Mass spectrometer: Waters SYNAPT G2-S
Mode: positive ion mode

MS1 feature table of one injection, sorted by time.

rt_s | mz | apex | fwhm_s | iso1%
12 | 133.056 | 3.1e2 | 13 | -
12 | 504.119 | 2.4e2 | 11 | -
16 | 1149.294 | 2.0e2 | 15 | -
18 | 847.281 | 2.8e2 | 34 | -
20 | 1060.334 | 3.5e2 | 31 | -
20 | 105.946 | 1.9e2 | 8 | -
22 | 403.416 | 4.0e2 | 31 | -
24 | 177.106 | 1.8e2 | 31 | -
24 | 333.003 | 1.8e2 | 13 | -
26 | 721.527 | 4.0e2 | 43 | -
26 | 75.084 | 3.2e2 | 76 | -
29 | 772.250 | 3.9e2 | 17 | -
29 | 774.264 | 2.8e2 | 32 | -
29 | 985.298 | 2.6e2 | 21 | -
29 | 283.172 | 2.3e2 | 15 | -
29 | 632.128 | 1.7e2 | 36 | -
31 | 262.977 | 3.9e2 | 56 | -
31 | 331.207 | 2.9e2 | 19 | -
31 | 313.789 | 2.4e2 | 17 | -
33 | 332.975 | 4.2e2 | 25 | -
33 | 224.887 | 3.6e2 | 78 | -
33 | 1151.289 | 3.3e2 | 32 | -
33 | 333.039 | 2.8e2 | 13 | -
35 | 472.456 | 3.1e2 | 38 | -
35 | 243.282 | 3.0e2 | 32 | -
35 | 273.164 | 2.8e2 | 40 | -
35 | 298.821 | 2.2e2 | 21 | -
35 | 164.989 | 1.7e2 | 17 | -
37 | 240.222 | 3.9e2 | 27 | -
37 | 200.231 | 3.9e2 | 27 | -
37 | 342.018 | 3.3e2 | 23 | -
37 | 429.243 | 2.8e2 | 21 | -
37 | 1078.270 | 2.5e2 | 23 | -
39 | 504.114 | 4.5e2 | 30 | -
39 | 763.231 | 3.0e2 | 29 | -
39 | 158.089 | 2.7e2 | 78 | -
42 | 1059.326 | 4.4e2 | 33 | -
42 | 282.044 | 3.2e2 | 13 | -
42 | 853.200 | 3.2e2 | 34 | -
42 | 381.080 | 3.2e2 | 21 | -
42 | 920.303 | 3.1e2 | 43 | -
42 | 950.321 | 2.5e2 | 28 | -
42 | 168.140 | 2.3e2 | 27 | -
44 | 700.239 | 2.4e2 | 11 | -
44 | 181.026 | 2.2e2 | 45 | -
46 | 282.051 | 3.9e2 | 23 | -
46 | 332.958 | 2.8e2 | 30 | -
46 | 522.605 | 2.8e2 | 45 | -
46 | 270.310 | 2.3e2 | 28 | -
46 | 1022.346 | 2.0e2 | 23 | -
46 | 546.407 | 1.8e2 | 23 | -
48 | 228.222 | 3.7e2 | 53 | -
48 | 124.079 | 3.5e2 | 31 | -
48 | 1003.238 | 2.7e2 | 25 | -
48 | 440.219 | 2.4e2 | 19 | -
48 | 166.080 | 1.8e2 | 19 | -
50 | 213.236 | 3.2e2 | 48 | -
50 | 256.259 | 2.6e2 | 41 | -
50 | 875.292 | 2.5e2 | 15 | -
54 | 1076.270 | 3.4e2 | 15 | -
54 | 133.055 | 2.6e2 | 57 | -
54 | 219.182 | 2.4e2 | 38 | -
54 | 1001.244 | 2.3e2 | 17 | -
54 | 500.488 | 2.2e2 | 43 | -
54 | 716.183 | 2.2e2 | 23 | -
54 | 489.063 | 2.2e2 | 17 | -
54 | 502.502 | 1.8e2 | 21 | -
56 | 488.521 | 3.7e2 | 11 | -
56 | 259.279 | 2.2e2 | 36 | -
56 | 164.120 | 2.0e2 | 34 | -
56 | 332.293 | 2.0e2 | 34 | -
58 | 332.378 | 3.7e2 | 17 | -
58 | 773.257 | 3.5e2 | 10 | -
58 | 228.263 | 3.4e2 | 42 | -
58 | 409.184 | 3.2e2 | 21 | -
58 | 700.233 | 2.7e2 | 15 | -
58 | 283.045 | 2.5e2 | 29 | -
58 | 948.329 | 2.4e2 | 10 | -
60 | 332.945 | 3.2e2 | 33 | -
60 | 445.084 | 3.0e2 | 45 | -
60 | 381.080 | 2.5e2 | 17 | -
60 | 320.294 | 2.4e2 | 25 | -
60 | 163.962 | 2.2e2 | 23 | -
60 | 333.307 | 2.0e2 | 21 | -
62 | 576.867 | 3.0e2 | 42 | -
62 | 505.111 | 2.9e2 | 34 | -
62 | 732.157 | 2.0e2 | 13 | -
64 | 544.916 | 4.0e2 | 66 | -
64 | 393.210 | 2.9e2 | 68 | -
64 | 298.823 | 2.7e2 | 54 | -
64 | 340.807 | 2.0e2 | 11 | -
67 | 515.245 | 3.9e2 | 49 | -
67 | 394.443 | 3.6e2 | 32 | -
67 | 441.302 | 3.1e2 | 23 | -
67 | 986.313 | 1.8e2 | 27 | -
67 | 332.687 | 1.5e2 | 27 | -
69 | 528.522 | 3.9e2 | 49 | -
69 | 530.538 | 3.4e2 | 29 | -
69 | 256.961 | 2.8e2 | 23 | -
69 | 168.141 | 2.2e2 | 15 | -
69 | 104.985 | 1.9e2 | 19 | -
69 | 129.094 | 1.8e2 | 15 | -
71 | 215.251 | 4.0e2 | 31 | -
71 | 225.201 | 2.9e2 | 51 | -
71 | 359.240 | 2.4e2 | 30 | -
73 | 927.219 | 4.0e2 | 36 | -
73 | 332.971 | 2.6e2 | 17 | -
73 | 170.122 | 2.1e2 | 25 | -
75 | 327.378 | 4.4e2 | 21 | -
75 | 715.184 | 3.8e2 | 27 | -
75 | 332.930 | 3.7e2 | 29 | -
75 | 333.008 | 3.5e2 | 53 | -
75 | 694.205 | 2.9e2 | 33 | -
75 | 59.053 | 2.7e2 | 17 | -
75 | 417.037 | 2.6e2 | 40 | -
75 | 273.164 | 2.5e2 | 27 | -
75 | 389.398 | 2.4e2 | 15 | -
75 | 731.168 | 2.2e2 | 34 | -
77 | 780.173 | 4.0e2 | 32 | -
77 | 590.441 | 3.1e2 | 21 | -
80 | 305.153 | 4.2e2 | 27 | -
84 | 105.946 | 4.3e2 | 11 | -
84 | 874.298 | 4.3e2 | 46 | -
84 | 371.066 | 4.0e2 | 38 | -
84 | 855.198 | 3.2e2 | 19 | -
84 | 546.413 | 2.2e2 | 19 | -
84 | 332.832 | 1.7e2 | 17 | -
86 | 128.946 | 4.5e2 | 15 | -
86 | 698.236 | 4.4e2 | 19 | -
86 | 445.086 | 2.7e2 | 15 | -
86 | 282.846 | 2.6e2 | 11 | -
86 | 447.298 | 2.5e2 | 13 | -
86 | 846.286 | 2.3e2 | 43 | -
86 | 342.015 | 2.2e2 | 13 | -
88 | 519.146 | 3.3e2 | 36 | -
88 | 416.039 | 3.1e2 | 23 | -
88 | 712.253 | 3.1e2 | 13 | -
88 | 847.280 | 2.9e2 | 13 | -
90 | 431.090 | 3.2e2 | 11 | -
90 | 430.092 | 2.6e2 | 23 | -
90 | 146.973 | 2.2e2 | 17 | -
93 | 217.099 | 3.4e2 | 27 | -
95 | 1022.339 | 4.4e2 | 12 | -
102 | 225.202 | 4.3e2 | 29 | -
102 | 1001.237 | 2.4e2 | 19 | -
107 | 1113.520 | 4.0e2 | 21 | -
107 | 113.108 | 4.0e2 | 17 | -
109 | 128.111 | 3.8e2 | 82 | -
109 | 246.224 | 3.6e2 | 19 | -
109 | 1058.316 | 3.6e2 | 21 | -
109 | 158.158 | 3.6e2 | 16 | -
109 | 269.228 | 3.2e2 | 13 | -
113 | 115.046 | 4.6e2 | 18 | -
115 | 158.074 | 4.4e2 | 9 | -
115 | 1057.559 | 4.0e2 | 13 | -
115 | 228.140 | 3.8e2 | 11 | -
115 | 195.111 | 3.2e2 | 20 | -
115 | 371.065 | 2.8e2 | 54 | -
118 | 1073.546 | 2.7e2 | 13 | -
121 | 541.270 | 3.9e2 | 23 | -
121 | 620.266 | 3.9e2 | 13 | -
121 | 987.631 | 3.8e2 | 11 | -
123 | 661.204 | 4.3e2 | 16 | -
125 | 634.189 | 3.4e2 | 25 | -
127 | 772.260 | 4.1e2 | 25 | -
127 | 527.201 | 3.1e2 | 25 | -
127 | 179.029 | 2.5e2 | 19 | -
127 | 629.261 | 2.2e2 | 13 | -
129 | 837.264 | 4.5e2 | 56 | -
129 | 693.187 | 4.2e2 | 27 | -
129 | 519.146 | 3.7e2 | 45 | -
129 | 779.170 | 3.5e2 | 27 | -
129 | 338.339 | 2.3e2 | 17 | -
132 | 472.457 | 3.8e2 | 27 | -
132 | 511.221 | 3.4e2 | 17 | -
132 | 365.105 | 3.3e2 | 13 | -
132 | 947.308 | 3.2e2 | 11 | -
132 | 374.378 | 3.1e2 | 15 | -
132 | 703.198 | 2.8e2 | 15 | -
132 | 985.303 | 2.4e2 | 13 | -
134 | 142.028 | 4.4e2 | 89 | -
134 | 911.285 | 3.7e2 | 68 | -
134 | 543.578 | 3.5e2 | 31 | -
134 | 474.472 | 3.4e2 | 29 | -
134 | 124.079 | 3.2e2 | 25 | -
134 | 689.215 | 2.6e2 | 19 | -
134 | 430.442 | 2.4e2 | 42 | -
134 | 360.386 | 2.4e2 | 19 | -
136 | 259.278 | 3.9e2 | 17 | -
136 | 286.307 | 3.1e2 | 33 | -
136 | 570.195 | 3.0e2 | 25 | -
136 | 158.158 | 2.3e2 | 45 | -
138 | 365.158 | 2.4e2 | 31 | -
140 | 711.221 | 3.9e2 | 11 | -
140 | 332.869 | 3.2e2 | 21 | -
140 | 158.972 | 3.0e2 | 19 | -
140 | 261.126 | 2.8e2 | 29 | -
143 | 215.252 | 4.5e2 | 30 | -
143 | 706.152 | 4.4e2 | 65 | -
143 | 631.128 | 4.2e2 | 13 | -
143 | 141.905 | 3.8e2 | 25 | -
143 | 259.251 | 3.7e2 | 34 | -
143 | 243.282 | 3.6e2 | 31 | -
143 | 305.154 | 3.6e2 | 35 | -
143 | 332.992 | 3.0e2 | 17 | -
143 | 544.919 | 2.5e2 | 15 | -
143 | 1021.341 | 1.8e2 | 21 | -
145 | 158.005 | 4.5e2 | 84 | -
147 | 333.056 | 4.6e2 | 8 | -
147 | 532.237 | 4.3e2 | 27 | -
147 | 429.242 | 3.7e2 | 38 | -
147 | 602.196 | 2.8e2 | 17 | -
147 | 586.220 | 2.6e2 | 27 | -
147 | 364.320 | 2.0e2 | 23 | -
149 | 752.269 | 3.9e2 | 13 | -
149 | 780.173 | 3.5e2 | 53 | -
149 | 1001.250 | 2.7e2 | 15 | -
149 | 312.360 | 2.7e2 | 23 | -
149 | 577.136 | 2.1e2 | 13 | -
151 | 332.479 | 3.6e2 | 21 | -
151 | 837.252 | 3.4e2 | 29 | -
151 | 715.183 | 3.2e2 | 50 | -
153 | 408.364 | 3.3e2 | 85 | -
153 | 381.078 | 2.6e2 | 15 | -
153 | 228.220 | 2.2e2 | 31 | -
157 | 142.969 | 3.0e2 | 23 | -
157 | 58.058 | 2.2e2 | 25 | -
159 | 416.038 | 3.9e2 | 17 | -
159 | 753.263 | 3.2e2 | 13 | -
159 | 228.226 | 3.2e2 | 33 | -
159 | 129.094 | 1.9e2 | 15 | -
161 | 516.257 | 4.3e2 | 72 | -
161 | 707.145 | 4.0e2 | 38 | -
161 | 332.909 | 3.4e2 | 13 | -
161 | 199.175 | 2.6e2 | 19 | -
161 | 228.263 | 2.6e2 | 19 | -
161 | 817.692 | 2.2e2 | 11 | -
161 | 1001.240 | 2.2e2 | 17 | -
163 | 463.272 | 4.5e2 | 33 | -
163 | 368.425 | 3.6e2 | 27 | -
163 | 213.232 | 2.3e2 | 23 | -
163 | 400.987 | 1.9e2 | 17 | -
165 | 333.034 | 2.8e2 | 19 | -
165 | 364.317 | 2.7e2 | 17 | -
167 | 245.228 | 4.6e2 | 29 | -
167 | 217.099 | 3.1e2 | 45 | -
167 | 133.056 | 2.7e2 | 23 | -
167 | 1003.240 | 2.4e2 | 29 | -
167 | 163.961 | 2.3e2 | 23 | -
170 | 729.174 | 4.0e2 | 34 | -
170 | 875.298 | 3.8e2 | 55 | -
170 | 197.124 | 3.6e2 | 19 | -
170 | 504.115 | 3.3e2 | 43 | -
170 | 103.948 | 2.9e2 | 33 | -
172 | 465.286 | 4.6e2 | 21 | -
172 | 101.942 | 3.6e2 | 40 | -
172 | 688.182 | 3.0e2 | 36 | -
172 | 320.293 | 2.8e2 | 25 | -
174 | 1087.519 | 3.5e2 | 17 | -
174 | 1014.581 | 3.0e2 | 8 | -
174 | 548.243 | 3.0e2 | 31 | -
174 | 97.984 | 2.1e2 | 25 | -
174 | 332.909 | 2.1e2 | 15 | -
176 | 1098.562 | 3.5e2 | 17 | -
176 | 339.259 | 3.1e2 | 36 | -
176 | 159.110 | 3.0e2 | 40 | -
176 | 370.239 | 2.9e2 | 15 | -
176 | 697.229 | 2.8e2 | 38 | -
178 | 586.277 | 3.4e2 | 32 | -
178 | 948.324 | 2.5e2 | 17 | -
178 | 543.582 | 2.4e2 | 13 | -
180 | 1056.573 | 4.0e2 | 19 | -
180 | 432.282 | 4.0e2 | 15 | -
180 | 975.624 | 3.9e2 | 29 | -
180 | 270.098 | 3.8e2 | 38 | -
180 | 743.144 | 3.6e2 | 34 | -
180 | 165.063 | 3.6e2 | 31 | -
180 | 578.208 | 3.5e2 | 23 | -
180 | 365.105 | 3.3e2 | 36 | -
180 | 240.861 | 2.9e2 | 25 | -
180 | 674.136 | 2.9e2 | 27 | -
180 | 538.183 | 2.7e2 | 21 | -
180 | 270.312 | 2.6e2 | 32 | -
180 | 655.232 | 2.5e2 | 25 | -
180 | 128.054 | 2.5e2 | 17 | -
180 | 505.111 | 2.3e2 | 17 | -
180 | 647.211 | 1.8e2 | 17 | -
183 | 357.071 | 4.6e2 | 19 | -
183 | 227.175 | 3.6e2 | 34 | -
183 | 1029.557 | 3.0e2 | 17 | -
183 | 522.605 | 2.9e2 | 15 | -
183 | 1077.265 | 2.7e2 | 21 | -
185 | 170.122 | 3.7e2 | 23 | -
185 | 1014.591 | 3.2e2 | 17 | -
185 | 371.065 | 3.2e2 | 38 | -
185 | 141.062 | 3.2e2 | 40 | -
185 | 786.130 | 2.7e2 | 21 | -
187 | 779.175 | 4.6e2 | 98 | -
187 | 626.212 | 4.6e2 | 19 | -
187 | 818.388 | 4.3e2 | 34 | -
187 | 529.265 | 4.1e2 | 27 | -
187 | 185.125 | 3.8e2 | 11 | -
187 | 781.170 | 3.6e2 | 65 | -
187 | 128.111 | 3.5e2 | 59 | -
187 | 713.202 | 3.4e2 | 55 | -
187 | 770.158 | 2.8e2 | 19 | -
187 | 1057.569 | 2.5e2 | 36 | -
189 | 213.202 | 4.1e2 | 53 | -
189 | 1057.353 | 4.1e2 | 23 | -
191 | 991.601 | 3.7e2 | 21 | -
191 | 82.990 | 3.2e2 | 47 | -
191 | 333.060 | 3.0e2 | 30 | -
191 | 197.125 | 2.8e2 | 25 | -
191 | 608.269 | 2.5e2 | 49 | -
191 | 766.289 | 2.5e2 | 13 | -
191 | 219.182 | 2.4e2 | 19 | -
195 | 1059.341 | 3.1e2 | 19 | -
195 | 689.180 | 3.1e2 | 49 | -
195 | 538.288 | 2.9e2 | 11 | -
197 | 696.216 | 4.0e2 | 17 | -
197 | 539.172 | 3.8e2 | 161 | -
197 | 728.184 | 3.2e2 | 25 | -
197 | 489.063 | 3.1e2 | 31 | -
197 | 402.359 | 3.0e2 | 10 | -
199 | 333.047 | 4.1e2 | 15 | -
199 | 472.310 | 3.9e2 | 27 | -
199 | 187.185 | 2.4e2 | 15 | -
201 | 447.250 | 3.9e2 | 23 | -
201 | 528.524 | 3.0e2 | 33 | -
201 | 854.198 | 2.1e2 | 8 | -
201 | 636.168 | 1.8e2 | 15 | -
203 | 715.177 | 4.4e2 | 21 | -
203 | 221.079 | 4.0e2 | 46 | -
203 | 429.244 | 2.6e2 | 19 | -
203 | 130.152 | 2.0e2 | 23 | -
203 | 227.174 | 2.0e2 | 19 | -
205 | 149.017 | 4.3e2 | 51 | -
205 | 985.314 | 4.1e2 | 34 | -
205 | 544.919 | 3.0e2 | 27 | -
205 | 430.444 | 2.7e2 | 27 | -
205 | 923.236 | 2.1e2 | 25 | -
205 | 517.255 | 2.0e2 | 11 | -
208 | 333.020 | 3.5e2 | 17 | -
208 | 875.299 | 3.1e2 | 31 | -
208 | 670.205 | 3.1e2 | 21 | -
208 | 1001.246 | 2.5e2 | 51 | 91
210 | 286.307 | 3.5e2 | 53 | -
210 | 504.113 | 3.5e2 | 49 | -
210 | 217.098 | 3.3e2 | 43 | -
210 | 911.292 | 3.1e2 | 77 | -
210 | 577.137 | 2.9e2 | 58 | -
210 | 332.949 | 2.5e2 | 32 | -
212 | 166.080 | 2.9e2 | 60 | -
212 | 333.003 | 2.3e2 | 40 | -
212 | 149.052 | 2.1e2 | 15 | -
214 | 213.235 | 3.8e2 | 64 | -
214 | 240.861 | 3.5e2 | 53 | -
214 | 490.318 | 2.9e2 | 21 | -
214 | 441.302 | 2.7e2 | 19 | -
214 | 259.276 | 2.0e2 | 19 | -
216 | 346.346 | 4.4e2 | 59 | -
216 | 1059.326 | 2.5e2 | 27 | -
216 | 332.454 | 2.0e2 | 11 | -
218 | 663.469 | 3.5e2 | 81 | -
218 | 753.269 | 2.8e2 | 17 | -
218 | 847.283 | 2.6e2 | 47 | -
218 | 332.793 | 2.1e2 | 17 | -
218 | 415.298 | 1.8e2 | 15 | -
221 | 731.150 | 4.0e2 | 19 | 65
221 | 75.084 | 1.7e2 | 19 | -
223 | 357.277 | 4.6e2 | 17 | -
223 | 909.271 | 4.3e2 | 13 | -
223 | 568.245 | 4.0e2 | 15 | -
223 | 528.519 | 3.0e2 | 17 | -
223 | 1022.339 | 2.9e2 | 24 | -
223 | 332.897 | 2.9e2 | 40 | -
223 | 431.086 | 2.6e2 | 22 | -
225 | 147.161 | 3.7e2 | 96 | -
225 | 389.396 | 2.5e2 | 15 | -
225 | 207.026 | 2.5e2 | 13 | -
225 | 270.311 | 2.5e2 | 13 | -
227 | 430.092 | 4.2e2 | 119 | -
227 | 465.291 | 3.8e2 | 11 | -
227 | 696.229 | 3.3e2 | 13 | -
227 | 560.893 | 3.3e2 | 134 | -
227 | 332.940 | 3.3e2 | 8 | -
229 | 211.138 | 3.3e2 | 13 | -
229 | 256.960 | 2.4e2 | 11 | -
229 | 332.920 | 2.3e2 | 32 | -
229 | 209.124 | 2.3e2 | 24 | -
229 | 243.284 | 2.2e2 | 26 | -
229 | 363.375 | 2.2e2 | 32 | -
229 | 423.481 | 1.5e2 | 19 | -
231 | 259.279 | 3.9e2 | 34 | -
231 | 96.914 | 3.7e2 | 98 | -
231 | 772.258 | 3.7e2 | 40 | -
231 | 332.727 | 3.0e2 | 28 | 95
231 | 1002.244 | 2.0e2 | 11 | -
234 | 282.050 | 4.1e2 | 22 | -
234 | 698.234 | 3.6e2 | 79 | -
